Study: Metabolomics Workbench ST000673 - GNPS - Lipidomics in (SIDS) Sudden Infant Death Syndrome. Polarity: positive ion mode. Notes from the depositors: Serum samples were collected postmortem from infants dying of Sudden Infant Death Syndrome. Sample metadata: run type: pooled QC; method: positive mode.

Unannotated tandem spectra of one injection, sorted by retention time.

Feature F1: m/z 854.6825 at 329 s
mz[149.0233]=0.15
mz[167.0313]=0.10
mz[184.0718]=0.04
mz[279.1584]=0.14
mz[391.2826]=1.00
mz[408.2968]=0.14
mz[429.3717]=0.30
mz[470.3823]=0.09
mz[767.4746]=0.06
mz[794.5004]=0.10

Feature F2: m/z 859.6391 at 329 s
mz[413.2662]=1.00
mz[469.3643]=0.19
mz[859.6283]=0.94

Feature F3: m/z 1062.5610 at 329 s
mz[616.1743]=1.00
mz[617.1794]=0.17
mz[1045.5491]=0.11
mz[1062.5548]=0.39

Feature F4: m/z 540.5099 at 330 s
mz[59.0626]=0.55
mz[59.0720]=0.28
mz[85.0324]=0.18
mz[88.1117]=1.00
mz[327.1945]=0.70
mz[481.4216]=0.29
mz[491.4388]=0.72
mz[505.4191]=0.88
mz[523.4227]=0.30
mz[523.4614]=0.75

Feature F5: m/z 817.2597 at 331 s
mz[59.0632]=0.10
mz[179.1058]=0.09
mz[219.1739]=0.22
mz[470.2269]=0.04
mz[536.3436]=0.04
mz[564.3509]=0.06
mz[632.3165]=0.06
mz[800.5244]=0.10
mz[800.5483]=0.07
mz[817.2607]=1.00

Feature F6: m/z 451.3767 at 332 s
mz[151.0763]=0.11
mz[165.0905]=0.17
mz[177.0853]=0.14
mz[251.1629]=0.14
mz[279.2000]=0.13
mz[293.2124]=0.11
mz[391.3226]=0.23
mz[392.3636]=0.11
mz[409.3360]=0.40
mz[451.3747]=1.00

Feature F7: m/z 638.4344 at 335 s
mz[88.1140]=0.25
mz[453.1163]=0.01
mz[509.1843]=0.06
mz[565.2515]=0.03
mz[621.3091]=0.34
mz[638.4318]=1.00

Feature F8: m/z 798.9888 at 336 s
mz[149.0242]=0.09
mz[184.0713]=1.00
mz[391.2766]=0.28
mz[614.5181]=0.44
mz[614.5444]=0.27
mz[615.4894]=0.09

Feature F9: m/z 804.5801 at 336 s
mz[184.0730]=0.18
mz[219.1743]=0.83
mz[220.1775]=1.00
mz[221.1806]=0.40
mz[222.1833]=0.08
mz[731.4749]=0.05
mz[787.5338]=0.37

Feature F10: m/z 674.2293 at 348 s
mz[614.1804]=0.98
mz[616.1760]=1.00
mz[674.2300]=0.23

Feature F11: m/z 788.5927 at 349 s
mz[184.0735]=0.25
mz[603.5332]=0.76
mz[647.5020]=0.11
mz[730.5364]=1.00

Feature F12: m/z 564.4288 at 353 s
mz[120.9965]=0.25
mz[193.0193]=0.10
mz[289.1794]=0.20
mz[361.2140]=0.08
mz[379.2138]=0.15
mz[445.3687]=0.12
mz[547.3301]=0.11
mz[547.4001]=0.67
mz[549.4275]=0.25
mz[564.4348]=1.00

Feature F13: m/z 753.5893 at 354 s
mz[184.0741]=0.32
mz[570.4574]=0.09
mz[667.4919]=0.03
mz[694.4432]=0.07
mz[703.5726]=0.09
mz[704.5760]=0.07
mz[725.5347]=0.03
mz[725.5630]=0.11
mz[726.5514]=0.16
mz[753.5851]=1.00

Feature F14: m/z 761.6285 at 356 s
mz[184.0730]=0.27
mz[703.5716]=1.00
mz[761.6194]=0.14

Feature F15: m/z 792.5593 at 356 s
mz[184.0727]=0.18
mz[603.5337]=0.70
mz[775.5456]=0.06
mz[792.5521]=1.00

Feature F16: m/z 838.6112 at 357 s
mz[184.0715]=0.09
mz[651.5270]=0.04
mz[652.5408]=0.06
mz[653.5450]=1.00
mz[780.5523]=0.83

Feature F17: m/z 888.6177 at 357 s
mz[184.0718]=0.11
mz[653.5478]=0.05
mz[703.5851]=0.08
mz[722.5396]=0.07
mz[726.5867]=0.07
mz[830.5662]=1.00
mz[870.6215]=0.07
mz[888.6283]=0.27

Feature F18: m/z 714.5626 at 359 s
mz[184.0729]=0.34
mz[542.4893]=0.19
mz[573.4867]=0.74
mz[666.4807]=0.32
mz[667.4838]=0.05
mz[703.5732]=1.00
mz[704.5779]=0.17

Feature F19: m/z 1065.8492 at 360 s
mz[184.0730]=0.16
mz[666.4838]=0.13
mz[703.5747]=1.00
mz[704.5762]=0.12
mz[725.5543]=0.62
mz[726.5579]=0.09
mz[1065.8451]=0.88

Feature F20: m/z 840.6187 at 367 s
mz[184.0730]=0.11
mz[782.5677]=1.00
mz[840.6163]=0.28

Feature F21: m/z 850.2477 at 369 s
mz[266.9991]=0.04
mz[281.0504]=0.07
mz[341.0168]=0.08
mz[355.0697]=0.32
mz[371.1016]=0.23
mz[429.0874]=0.12
mz[445.1198]=0.13
mz[503.1042]=0.06
mz[815.2170]=0.12
mz[850.2492]=1.00

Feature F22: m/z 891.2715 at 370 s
mz[184.0725]=0.08
mz[614.5490]=0.05
mz[808.5772]=0.08
mz[832.5670]=0.05
mz[833.5854]=1.00
mz[874.5732]=0.04
mz[891.2800]=0.49

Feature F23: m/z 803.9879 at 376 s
mz[184.0724]=0.44
mz[185.0775]=0.07
mz[621.4852]=0.31
mz[745.4765]=0.34
mz[782.5621]=0.81
mz[783.5693]=1.00
mz[784.5721]=0.49

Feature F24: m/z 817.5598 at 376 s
mz[184.0716]=0.46
mz[632.5582]=0.05
mz[645.4863]=0.22
mz[717.5831]=0.07
mz[759.5742]=0.14
mz[769.4799]=0.16
mz[804.5449]=0.04
mz[806.5674]=1.00
mz[807.5643]=0.22
mz[809.5704]=0.05

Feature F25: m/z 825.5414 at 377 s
mz[184.0720]=0.15
mz[478.3249]=0.10
mz[478.3425]=0.04
mz[550.3110]=0.05
mz[550.3406]=0.10
mz[697.3954]=0.04
mz[739.5838]=0.03
mz[806.5543]=0.26
mz[807.5626]=0.14
mz[825.5434]=1.00

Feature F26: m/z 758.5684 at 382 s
mz[86.0977]=0.01
mz[124.9994]=0.03
mz[184.0717]=0.25
mz[184.8573]=0.02
mz[184.9641]=0.01
mz[185.0643]=0.02
mz[185.1671]=0.02
mz[496.3380]=0.02
mz[756.1431]=0.05
mz[758.5634]=1.00

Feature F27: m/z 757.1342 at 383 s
mz[124.9980]=0.06
mz[184.0718]=1.00
mz[185.0750]=0.11
mz[478.3269]=0.11
mz[502.3288]=0.21
mz[575.5168]=0.12
mz[576.4939]=0.05
mz[711.4205]=0.08
mz[721.4847]=0.14
mz[754.5292]=0.09

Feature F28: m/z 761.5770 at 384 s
mz[184.0732]=0.23
mz[185.0765]=0.11
mz[186.0782]=0.09
mz[187.0806]=0.01
mz[761.5764]=1.00

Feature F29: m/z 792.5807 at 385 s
mz[184.0735]=0.33
mz[605.5515]=0.02
mz[606.5513]=0.02
mz[607.5562]=0.12
mz[651.5262]=0.14
mz[758.5687]=0.43
mz[759.5740]=0.37
mz[760.5725]=0.04
mz[792.5859]=1.00

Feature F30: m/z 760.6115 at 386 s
mz[125.0000]=0.07
mz[184.0728]=1.00
mz[185.0757]=0.56
mz[186.0776]=0.32
mz[758.1436]=0.08

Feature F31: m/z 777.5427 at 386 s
mz[184.0734]=0.02
mz[478.3285]=0.09
mz[479.3318]=0.02
mz[502.3291]=0.14
mz[575.4995]=0.06
mz[649.4241]=0.05
mz[737.4433]=0.04
mz[758.5637]=0.02
mz[760.5812]=0.04
mz[777.5411]=1.00

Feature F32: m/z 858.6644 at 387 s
mz[184.0733]=1.00
mz[758.5684]=0.88
mz[759.5698]=0.50
mz[814.5262]=0.04
mz[841.4881]=0.13

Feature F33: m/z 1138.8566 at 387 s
mz[184.0731]=0.11
mz[758.5665]=0.92
mz[759.5676]=1.00
mz[760.5751]=0.54
mz[761.5751]=0.12
mz[780.5480]=0.04

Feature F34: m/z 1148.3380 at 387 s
mz[184.0724]=0.06
mz[721.4739]=0.10
mz[758.5692]=0.79
mz[759.5668]=0.09
mz[780.5508]=1.00
mz[781.5349]=0.04
mz[781.5609]=0.05
mz[1148.3358]=0.37

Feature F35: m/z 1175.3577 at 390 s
mz[184.0732]=0.20
mz[758.5701]=0.59
mz[759.5743]=0.20
mz[782.5636]=0.25
mz[784.5837]=1.00
mz[785.5854]=0.30
mz[806.5652]=0.32
mz[807.5710]=0.31
mz[808.5845]=0.55
mz[1175.3497]=0.43

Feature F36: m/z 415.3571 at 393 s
mz[123.0793]=0.03
mz[151.0753]=0.54
mz[165.0916]=0.02
mz[177.0897]=0.20
mz[187.1137]=0.03
mz[191.1076]=0.18
mz[201.1255]=0.02
mz[205.1250]=0.21
mz[219.1379]=0.06
mz[415.3575]=1.00

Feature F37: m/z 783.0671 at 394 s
mz[184.0735]=1.00
mz[185.0759]=0.08
mz[758.5668]=0.12
mz[759.5727]=0.10
mz[780.5484]=0.11
mz[781.5529]=0.11
mz[783.0652]=0.06

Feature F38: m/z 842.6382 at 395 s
mz[184.0731]=0.11
mz[784.5828]=1.00
mz[842.6344]=0.19

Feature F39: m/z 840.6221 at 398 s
mz[184.0737]=0.12
mz[655.5625]=0.77
mz[782.5689]=1.00

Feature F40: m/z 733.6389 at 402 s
mz[184.0731]=1.00
mz[185.0764]=0.35
mz[186.0776]=0.14
mz[715.5978]=0.05

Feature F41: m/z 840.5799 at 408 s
mz[184.0733]=0.04
mz[655.5627]=0.35
mz[657.5217]=0.03
mz[758.5587]=0.02
mz[781.5102]=0.12
mz[782.5699]=0.21
mz[840.5737]=1.00

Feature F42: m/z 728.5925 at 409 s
mz[236.2361]=0.17
mz[264.2688]=0.16
mz[337.2714]=0.09
mz[338.2774]=0.15
mz[339.2818]=0.09
mz[530.5298]=0.10
mz[548.5408]=0.39
mz[586.5264]=0.09
mz[587.5286]=0.80
mz[710.5910]=1.00

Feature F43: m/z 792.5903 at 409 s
mz[184.0736]=0.18
mz[607.5645]=0.01
mz[651.5340]=0.25
mz[734.5671]=0.05
mz[792.5847]=1.00

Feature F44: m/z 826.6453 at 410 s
mz[184.0724]=0.17
mz[766.5947]=0.09
mz[768.5891]=1.00
mz[826.6451]=0.31

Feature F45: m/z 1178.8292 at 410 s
mz[184.0747]=0.23
mz[760.5901]=1.00
mz[761.5836]=1.00
mz[762.5897]=0.38
mz[763.6037]=0.19
mz[834.5998]=0.29
mz[835.6108]=0.48
mz[836.6031]=0.37
mz[837.6277]=0.12
mz[1153.7972]=0.15

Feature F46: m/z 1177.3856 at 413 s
mz[184.0721]=0.08
mz[760.5825]=1.00
mz[761.5865]=0.10
mz[834.5970]=0.57
mz[835.5927]=0.05

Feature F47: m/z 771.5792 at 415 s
mz[184.0733]=1.00
mz[185.0760]=0.15
mz[599.5011]=0.08
mz[723.4932]=0.12
mz[760.5832]=0.77
mz[761.5885]=0.08

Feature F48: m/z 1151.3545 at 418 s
mz[184.0759]=0.16
mz[758.5611]=0.15
mz[760.5834]=1.00
mz[761.5974]=0.17
mz[782.5582]=0.52
mz[783.5846]=0.08
mz[786.6124]=0.10
mz[809.5699]=0.10
mz[810.5897]=0.14
mz[1151.3693]=0.30

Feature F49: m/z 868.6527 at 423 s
mz[184.0729]=0.11
mz[810.5994]=1.00

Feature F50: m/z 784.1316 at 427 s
mz[184.0729]=1.00
mz[782.5537]=0.05

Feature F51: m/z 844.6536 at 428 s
mz[184.0733]=0.11
mz[786.5992]=1.00
mz[844.6492]=0.22

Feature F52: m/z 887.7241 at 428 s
mz[184.0737]=0.12
mz[786.5981]=1.00
mz[787.5997]=0.27
mz[788.6025]=0.07

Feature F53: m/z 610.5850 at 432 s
mz[59.0641]=0.15
mz[313.2728]=0.07
mz[314.2760]=0.09
mz[315.2815]=0.05
mz[336.2632]=0.05
mz[337.2568]=0.05
mz[369.3539]=0.03
mz[575.4969]=0.19
mz[593.5071]=0.12
mz[610.5836]=1.00

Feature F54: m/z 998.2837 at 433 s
mz[281.0534]=0.06
mz[341.0196]=0.05
mz[355.0703]=0.19
mz[371.1018]=0.21
mz[429.0893]=0.14
mz[445.1216]=0.14
mz[503.1041]=0.08
mz[519.1347]=0.04
mz[963.2540]=0.11
mz[998.2869]=1.00

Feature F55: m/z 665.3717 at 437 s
mz[159.0816]=0.07
mz[215.1414]=0.14
mz[297.1262]=0.07
mz[353.1810]=0.09
mz[417.1546]=0.06
mz[503.2880]=0.08
mz[567.2640]=0.82
mz[605.3149]=0.09
mz[623.3221]=1.00
mz[665.3699]=0.85

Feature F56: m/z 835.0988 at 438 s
mz[184.0731]=1.00
mz[355.0722]=0.14
mz[356.0692]=0.16
mz[466.2642]=0.12
mz[651.5341]=0.53
mz[652.5330]=0.31
mz[775.5276]=0.60
mz[776.5034]=0.14
mz[776.5322]=0.30
mz[835.0928]=0.16

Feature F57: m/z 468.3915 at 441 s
mz[89.0615]=0.06
mz[133.0872]=0.15
mz[177.1114]=0.09
mz[239.1389]=0.02
mz[283.1767]=0.58
mz[451.3688]=0.15
mz[468.3896]=1.00

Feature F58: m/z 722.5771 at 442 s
mz[579.5339]=0.10
mz[580.5387]=0.14
mz[581.5414]=1.00

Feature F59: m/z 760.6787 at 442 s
mz[125.0001]=0.04
mz[184.0731]=1.00
mz[185.0760]=0.31
mz[742.6304]=0.09

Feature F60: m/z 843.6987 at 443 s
mz[184.0728]=0.16
mz[784.5298]=0.06
mz[785.6518]=1.00
mz[843.7045]=0.17

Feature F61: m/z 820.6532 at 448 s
mz[184.0730]=0.18
mz[762.5992]=1.00

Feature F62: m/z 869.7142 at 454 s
mz[184.0732]=0.15
mz[811.6662]=1.00
mz[869.7150]=0.14

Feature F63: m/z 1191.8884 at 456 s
mz[784.5836]=0.11
mz[785.6411]=0.10
mz[788.6178]=0.10
mz[807.6296]=0.06
mz[808.6368]=0.05
mz[810.5980]=0.36
mz[811.6018]=0.15
mz[811.6631]=0.10
mz[833.6349]=0.04
mz[1191.9058]=1.00

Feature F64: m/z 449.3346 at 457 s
mz[59.0628]=0.48
mz[162.9538]=0.02
mz[179.0454]=0.02
mz[410.3142]=0.04
mz[414.2102]=0.06
mz[419.3097]=0.38
mz[449.3402]=1.00

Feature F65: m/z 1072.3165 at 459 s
mz[281.0547]=0.04
mz[341.0189]=0.04
mz[355.0673]=0.14
mz[371.1022]=0.13
mz[429.0863]=0.09
mz[445.1190]=0.12
mz[503.1070]=0.04
mz[577.1289]=0.02
mz[1037.2621]=0.11
mz[1072.3008]=1.00

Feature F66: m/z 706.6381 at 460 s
mz[88.0755]=0.13
mz[88.1135]=1.00
mz[184.0729]=0.83
mz[313.2736]=0.23
mz[314.2801]=0.17
mz[315.2771]=0.19
mz[393.2970]=0.23
mz[394.3016]=0.23
mz[565.5560]=0.28
mz[591.5812]=0.22

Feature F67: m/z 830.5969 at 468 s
mz[184.0728]=0.23
mz[385.2754]=0.21
mz[446.3391]=0.10
mz[647.5059]=0.04
mz[689.5869]=0.08
mz[770.5392]=0.06
mz[771.4883]=0.06
mz[772.6213]=0.27
mz[822.6631]=0.03
mz[830.5864]=1.00

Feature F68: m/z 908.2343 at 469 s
mz[281.0491]=0.05
mz[341.0174]=0.05
mz[355.0706]=0.20
mz[371.1027]=0.24
mz[429.0874]=0.10
mz[445.1188]=0.15
mz[503.1053]=0.02
mz[521.1114]=0.02
mz[783.3018]=0.02
mz[908.2339]=1.00

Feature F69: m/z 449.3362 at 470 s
mz[59.0633]=0.66
mz[162.9464]=0.05
mz[262.2565]=0.06
mz[350.3395]=0.04
mz[404.3157]=0.03
mz[410.2993]=0.06
mz[419.3166]=0.30
mz[419.8109]=0.05
mz[449.3379]=1.00

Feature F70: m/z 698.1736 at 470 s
mz[521.1356]=0.09
mz[579.1469]=0.05
mz[594.1662]=0.12
mz[638.1590]=1.00

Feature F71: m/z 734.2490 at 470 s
mz[184.0721]=0.10
mz[616.1741]=1.00
mz[674.2322]=0.19
mz[734.2486]=0.06

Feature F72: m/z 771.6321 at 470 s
mz[184.0730]=0.04
mz[264.2696]=0.03
mz[612.6068]=0.14
mz[630.6169]=0.54
mz[753.6284]=0.08
mz[771.6273]=1.00

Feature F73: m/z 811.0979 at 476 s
mz[184.0737]=1.00
mz[264.2686]=0.25
mz[627.5889]=0.67
mz[630.6129]=0.24
mz[751.5790]=0.98
mz[752.5740]=0.28
mz[786.5982]=0.13
mz[787.6603]=0.22
mz[792.6709]=0.48
mz[793.6799]=0.33

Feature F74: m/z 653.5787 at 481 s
mz[59.0639]=0.48
mz[355.2854]=0.82
mz[356.2882]=1.00
mz[379.2825]=0.30
mz[380.2886]=0.41
mz[463.3758]=0.16
mz[464.3802]=0.43
mz[492.4124]=0.30
mz[548.4771]=0.13
mz[576.5068]=0.59

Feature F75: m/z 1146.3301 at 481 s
mz[281.0508]=0.04
mz[341.0205]=0.03
mz[355.0700]=0.10
mz[371.1013]=0.11
mz[429.0902]=0.09
mz[445.1193]=0.08
mz[835.6646]=0.14
mz[836.6721]=0.08
mz[1111.2886]=0.10
mz[1146.3270]=1.00

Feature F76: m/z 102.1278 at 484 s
mz[58.0685]=0.18
mz[60.0482]=0.43
mz[60.0843]=0.20
mz[72.0837]=0.04
mz[74.0988]=0.14
mz[102.1293]=1.00

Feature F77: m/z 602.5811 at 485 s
mz[250.2522]=0.04
mz[262.2530]=0.34
mz[280.2614]=0.05
mz[567.5268]=0.05
mz[584.5767]=0.04
mz[602.5866]=1.00

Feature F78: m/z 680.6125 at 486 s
mz[59.0635]=0.09
mz[384.3127]=0.05
mz[385.3205]=0.06
mz[462.3545]=0.04
mz[491.3950]=0.05
mz[495.2650]=0.12
mz[551.3128]=0.07
mz[551.3352]=0.12
mz[607.3890]=0.34
mz[663.4495]=1.00

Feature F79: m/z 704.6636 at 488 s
mz[59.0625]=0.08
mz[184.0730]=0.19
mz[185.0729]=0.05
mz[369.3456]=0.01
mz[370.3541]=0.01
mz[628.6028]=0.03
mz[702.3871]=0.03
mz[704.6639]=1.00

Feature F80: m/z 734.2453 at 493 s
mz[184.0719]=0.07
mz[616.1749]=1.00
mz[674.2295]=0.24
mz[734.2462]=0.08

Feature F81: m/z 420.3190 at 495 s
mz[162.9431]=0.17
mz[222.0204]=0.13
mz[264.2638]=0.10
mz[313.0077]=0.06
mz[325.0362]=0.21
mz[367.3327]=0.25
mz[385.3367]=0.09
mz[403.1451]=0.06
mz[411.3143]=0.37
mz[420.3170]=1.00

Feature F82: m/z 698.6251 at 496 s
mz[88.1131]=0.37
mz[369.3469]=0.12
mz[521.1353]=0.05
mz[638.1601]=0.17
mz[639.1176]=0.05
mz[639.1573]=0.13
mz[640.5921]=0.05
mz[680.6080]=0.05
mz[681.4695]=0.06
mz[698.6216]=1.00

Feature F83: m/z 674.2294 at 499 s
mz[614.1807]=0.75
mz[616.1734]=1.00
mz[674.2256]=0.31

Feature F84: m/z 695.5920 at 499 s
mz[59.0632]=0.18
mz[580.5364]=0.36
mz[695.5909]=1.00

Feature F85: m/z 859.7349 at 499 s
mz[184.0734]=0.20
mz[801.6817]=1.00
mz[859.7258]=0.47

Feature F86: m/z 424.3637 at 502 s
mz[89.0614]=0.09
mz[133.0856]=0.14
mz[177.1102]=0.09
mz[239.1488]=1.00
mz[407.3365]=0.50

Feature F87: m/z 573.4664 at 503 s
mz[59.0634]=0.37
mz[285.2358]=0.03
mz[314.2766]=0.02
mz[430.3907]=0.09
mz[538.5220]=0.30
mz[556.5239]=0.14
mz[573.4656]=1.00

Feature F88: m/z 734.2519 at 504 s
mz[184.0725]=0.08
mz[616.1736]=1.00
mz[638.1619]=0.07
mz[674.2293]=0.20
mz[734.2521]=0.12

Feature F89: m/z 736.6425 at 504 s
mz[74.0994]=0.10
mz[88.1133]=0.09
mz[100.1115]=0.02
mz[184.0738]=0.04
mz[369.3504]=0.03
mz[431.2793]=0.03
mz[631.6225]=0.13
mz[649.6359]=0.04
mz[701.5717]=0.08
mz[736.6381]=1.00

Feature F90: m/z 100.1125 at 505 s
mz[53.0441]=0.05
mz[55.0577]=0.93
mz[58.0745]=0.06
mz[59.0619]=0.04
mz[83.0872]=0.83
mz[100.1146]=1.00

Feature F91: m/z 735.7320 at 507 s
mz[88.1130]=0.28
mz[184.0734]=0.03
mz[264.2682]=0.05
mz[630.6161]=0.29
mz[648.6332]=0.11
mz[735.7322]=1.00

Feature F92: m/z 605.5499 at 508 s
mz[236.2355]=0.18
mz[237.2404]=0.13
mz[253.2705]=0.04
mz[264.2682]=0.38
mz[265.2721]=0.35
mz[282.2863]=0.05
mz[283.2860]=0.06
mz[575.5975]=0.09
mz[587.5985]=0.18
mz[605.5536]=1.00

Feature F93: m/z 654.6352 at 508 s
mz[355.2822]=0.13
mz[381.2948]=0.10
mz[409.3267]=0.06
mz[437.3610]=0.07
mz[439.3804]=0.05
mz[465.3928]=0.11
mz[467.4062]=0.13
mz[493.4264]=0.07
mz[636.6262]=0.15
mz[654.6318]=1.00

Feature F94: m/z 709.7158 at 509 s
mz[59.0614]=0.01
mz[88.1128]=0.31
mz[236.2385]=0.01
mz[264.2667]=0.02
mz[492.4017]=0.02
mz[604.5977]=0.24
mz[622.6057]=0.10
mz[622.6331]=0.02
mz[632.6320]=0.03
mz[709.7121]=1.00

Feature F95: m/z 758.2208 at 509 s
mz[147.0653]=0.02
mz[184.0714]=0.03
mz[221.0837]=0.03
mz[281.0506]=0.16
mz[341.0173]=0.07
mz[355.0672]=0.05
mz[415.0352]=0.05
mz[429.0869]=0.09
mz[503.1064]=0.13
mz[758.2189]=1.00

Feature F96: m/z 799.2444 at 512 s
mz[59.0641]=0.07
mz[184.0713]=0.50
mz[759.5675]=0.07
mz[760.5826]=0.24
mz[761.5931]=0.07
mz[781.5441]=0.10
mz[781.6146]=0.09
mz[782.5558]=0.40
mz[788.6506]=0.08
mz[799.2410]=1.00

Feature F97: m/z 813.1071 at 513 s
mz[184.0729]=1.00
mz[787.5989]=0.05
mz[787.6736]=0.08
mz[788.6135]=0.10
mz[795.6782]=0.08
mz[809.5918]=0.08
mz[809.6505]=0.10
mz[810.5856]=0.05
mz[810.6536]=0.05

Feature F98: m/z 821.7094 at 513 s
mz[184.0721]=0.02
mz[638.5927]=0.01
mz[638.6418]=0.06
mz[734.5778]=0.01
mz[762.5809]=0.02
mz[762.6348]=0.13
mz[763.6014]=0.04
mz[815.6801]=0.01
mz[815.7201]=0.01
mz[821.7025]=1.00

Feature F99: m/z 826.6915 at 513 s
mz[184.0729]=0.30
mz[646.6450]=0.10
mz[654.6166]=0.09
mz[778.6048]=0.22
mz[808.6989]=0.22
mz[815.6964]=1.00
mz[816.7035]=0.09

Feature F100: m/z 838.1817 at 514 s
mz[654.6130]=0.67
mz[655.6185]=0.41
mz[778.6066]=1.00
mz[779.6066]=0.97
mz[838.1804]=0.32

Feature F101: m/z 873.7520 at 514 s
mz[184.0729]=0.15
mz[815.6980]=1.00
mz[873.7396]=0.28

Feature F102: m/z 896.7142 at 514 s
mz[184.0751]=0.13
mz[197.0802]=0.28
mz[778.6153]=0.09
mz[779.6094]=0.43
mz[837.5686]=0.24
mz[838.6712]=1.00
mz[838.7060]=0.08
mz[838.7426]=0.11
mz[861.6797]=0.68
mz[879.7056]=0.17

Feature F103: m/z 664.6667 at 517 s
mz[59.0634]=0.06
mz[278.2843]=0.08
mz[279.2875]=0.13
mz[608.3933]=0.08
mz[628.6248]=0.08
mz[629.5340]=0.26
mz[646.6377]=0.80
mz[647.5439]=0.09
mz[647.6677]=0.19
mz[664.6593]=1.00

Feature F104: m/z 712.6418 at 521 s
mz[74.0980]=0.18
mz[369.3517]=0.02
mz[625.6281]=0.01
mz[694.6566]=0.01
mz[712.6410]=1.00

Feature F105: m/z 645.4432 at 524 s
mz[89.0562]=0.01
mz[177.1136]=0.01
mz[221.1352]=0.01
mz[459.2657]=0.01
mz[459.2853]=0.01
mz[460.2848]=0.04
mz[533.3107]=0.01
mz[645.4445]=1.00

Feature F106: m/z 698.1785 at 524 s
mz[369.3508]=0.62
mz[370.3553]=0.11
mz[371.3603]=0.06
mz[521.1454]=0.06
mz[594.1647]=0.17
mz[638.1545]=1.00
mz[645.5643]=0.04
mz[656.1625]=0.08
mz[681.5740]=0.06
mz[698.1734]=0.58

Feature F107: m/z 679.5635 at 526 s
mz[59.0631]=0.03
mz[293.2118]=0.15
mz[311.2220]=0.05
mz[369.3510]=0.49
mz[511.2415]=0.04
mz[581.5410]=0.07
mz[619.1743]=0.09
mz[679.5589]=1.00

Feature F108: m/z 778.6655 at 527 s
mz[88.1131]=1.00
mz[221.0483]=0.12
mz[461.2855]=0.05
mz[473.3280]=0.19
mz[519.4337]=0.05
mz[725.6111]=0.06
mz[731.5862]=0.05
mz[743.6207]=0.58
mz[760.7533]=0.10
mz[761.6318]=0.07

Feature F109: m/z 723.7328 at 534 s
mz[74.0989]=0.17
mz[264.2684]=0.13
mz[614.6198]=0.06
mz[632.6326]=0.78
mz[650.6401]=0.25
mz[723.7294]=1.00

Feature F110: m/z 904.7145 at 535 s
mz[88.1145]=0.01
mz[184.0728]=0.08
mz[293.2101]=0.02
mz[577.5151]=0.06
mz[605.4744]=0.10
mz[631.4918]=0.12
mz[672.6217]=0.01
mz[817.7108]=0.01
mz[887.7288]=0.03
mz[904.7139]=1.00

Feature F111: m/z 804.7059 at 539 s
mz[88.1133]=0.22
mz[184.0733]=0.02
mz[413.2670]=0.03
mz[414.2719]=0.03
mz[493.4252]=0.05
mz[545.4587]=0.04
mz[621.4894]=0.02
mz[745.4787]=0.03
mz[787.6432]=0.02
mz[804.7015]=1.00

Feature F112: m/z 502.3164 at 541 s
mz[88.1140]=0.37
mz[502.3098]=1.00

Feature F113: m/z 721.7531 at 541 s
mz[88.1138]=0.28
mz[369.3497]=0.07
mz[370.3551]=0.07
mz[397.2794]=0.12
mz[580.5366]=0.17
mz[606.5587]=0.09
mz[634.6378]=0.10
mz[686.6160]=0.21
mz[704.6370]=0.13
mz[721.7541]=1.00

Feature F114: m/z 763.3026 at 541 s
mz[184.0735]=0.05
mz[616.1752]=1.00
mz[763.3090]=0.09

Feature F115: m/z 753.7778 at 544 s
mz[59.0641]=0.09
mz[88.1145]=0.19
mz[102.1288]=0.12
mz[634.6298]=0.07
mz[634.6547]=0.07
mz[648.6432]=0.04
mz[652.6600]=0.08
mz[654.6650]=0.08
mz[666.6547]=0.06
mz[753.7702]=1.00

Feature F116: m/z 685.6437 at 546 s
mz[384.3181]=0.09
mz[411.3462]=0.39
mz[412.3499]=0.62
mz[439.3766]=0.28
mz[440.3806]=0.50
mz[467.4085]=0.43
mz[468.4121]=1.00
mz[495.4390]=0.22
mz[496.4438]=0.64
mz[524.4726]=0.26

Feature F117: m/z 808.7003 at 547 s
mz[116.1426]=0.07
mz[184.0721]=0.20
mz[521.4576]=0.05
mz[545.4568]=0.05
mz[549.4846]=0.53
mz[577.5187]=0.24
mz[603.5352]=0.06
mz[625.5137]=0.17
mz[749.5042]=0.22
mz[808.6986]=1.00

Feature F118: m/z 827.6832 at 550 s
mz[59.0634]=0.04
mz[184.0738]=0.07
mz[681.6289]=0.01
mz[742.6042]=0.16
mz[767.5767]=0.01
mz[827.6856]=1.00
